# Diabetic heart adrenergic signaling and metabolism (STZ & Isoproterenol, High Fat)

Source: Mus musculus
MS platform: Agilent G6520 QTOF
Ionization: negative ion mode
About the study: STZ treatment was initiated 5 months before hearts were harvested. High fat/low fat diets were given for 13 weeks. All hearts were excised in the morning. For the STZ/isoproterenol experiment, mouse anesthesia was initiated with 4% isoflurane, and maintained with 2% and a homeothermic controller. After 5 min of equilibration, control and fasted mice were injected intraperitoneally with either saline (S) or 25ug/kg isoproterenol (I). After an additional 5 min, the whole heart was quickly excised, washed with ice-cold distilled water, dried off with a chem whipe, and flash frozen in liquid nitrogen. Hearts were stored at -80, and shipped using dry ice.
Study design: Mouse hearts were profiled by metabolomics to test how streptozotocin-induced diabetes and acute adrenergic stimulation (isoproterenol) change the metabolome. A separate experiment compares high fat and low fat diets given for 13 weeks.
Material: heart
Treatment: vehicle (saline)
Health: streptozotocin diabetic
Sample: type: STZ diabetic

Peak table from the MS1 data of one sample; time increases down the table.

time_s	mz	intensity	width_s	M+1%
592	270.935	1.5e3	20	-
592	166.004	1.2e3	21	-
592	433.877	9.5e2	12	-
592	346.839	8.8e2	27	-
592	303.224	8.2e2	52	-
592	314.028	8.0e2	9	-
593	180.921	3.4e3	33	-
593	162.955	2.1e3	29	-
593	246.971	1.9e3	29	-
593	164.973	1.9e3	32	-
593	204.963	1.8e3	28	-
593	74.023	1.3e3	25	-
593	251.020	1.2e3	8	-
593	362.809	1.1e3	18	-
594	894.572	4.1e3	68	50
594	161.988	2.2e3	23	-
594	248.887	1.9e3	27	-
594	544.255	1.2e3	19	-
594	130.082	1.0e3	22	-
594	412.809	8.8e2	10	-
594	354.851	8.7e2	17	-
594	223.958	8.5e2	23	-
595	352.853	2.2e3	27	-
595	204.907	8.1e2	25	-
596	410.810	1.3e3	23	-
596	271.969	1.1e3	12	-
596	453.846	9.4e2	20	-
596	251.024	9.4e2	20	-
597	635.193	1.5e3	84	-
597	289.928	1.4e3	11	-
597	258.983	1.2e3	17	-
597	329.919	1.2e3	16	-
597	82.025	9.9e2	18	-
597	227.060	9.0e2	7	-
597	387.876	8.3e2	14	-
597	186.031	7.9e2	12	-
598	153.022	3.7e3	20	-
598	116.963	3.4e3	54	-
598	181.001	1.8e3	41	-
598	345.881	1.6e3	30	-
598	208.014	1.1e3	17	-
598	316.941	9.1e2	14	-
598	435.882	8.1e2	12	-
599	182.918	1.4e3	24	-
599	210.979	1.4e3	18	-
599	344.840	1.2e3	28	-
599	405.842	1.1e3	17	-
599	364.802	8.5e2	30	-
600	304.848	2.3e3	30	-
600	306.845	1.4e3	29	-
600	278.035	8.3e2	18	-
602	238.878	2.5e3	31	-
602	240.875	1.7e3	30	31
602	177.035	9.7e2	22	-
602	330.962	9.6e2	14	-
602	296.835	9.5e2	19	-
602	303.223	8.2e2	9	-
603	233.996	1.3e3	27	-
603	301.050	1.2e3	13	-
603	327.920	1.0e3	13	-
603	216.030	9.8e2	12	-
603	132.043	8.7e2	22	-
603	284.260	7.8e2	59	-
605	188.999	2.9e3	25	-
605	260.835	9.4e2	27	-
605	339.864	8.0e2	32	-
606	198.886	3.2e3	30	-
606	316.797	1.1e3	22	-
606	520.252	9.1e2	11	-
606	269.966	8.0e2	10	-
607	256.843	3.0e3	22	-
607	190.996	1.0e3	17	-
607	912.544	9.4e2	31	-
607	314.799	9.1e2	9	-
607	301.052	9.0e2	5	-
608	113.032	3.3e3	26	-
608	114.016	2.5e3	24	-
608	326.100	1.0e3	33	-
609	258.841	3.1e3	24	-
609	200.883	2.3e3	30	-
609	764.500	8.4e2	10	-
609	285.090	8.2e2	22	-
609	118.966	8.0e2	45	-
610	239.917	8.7e2	15	-
611	260.838	1.0e3	13	-
611	1003.458	8.8e2	20	-
611	314.803	8.3e2	11	-
612	155.059	3.5e3	32	-
612	943.487	2.4e3	80	-
612	250.827	1.7e3	26	-
612	110.068	1.4e3	35	-
613	889.538	8.3e2	26	-
614	214.030	2.5e3	7	-
614	137.031	1.2e3	19	-
614	743.524	1.2e3	147	-
614	252.823	1.0e3	22	-
614	190.998	9.4e2	11	-
614	637.192	8.9e2	44	49
615	519.098	1.1e3	34	43
615	355.833	1.1e3	30	-
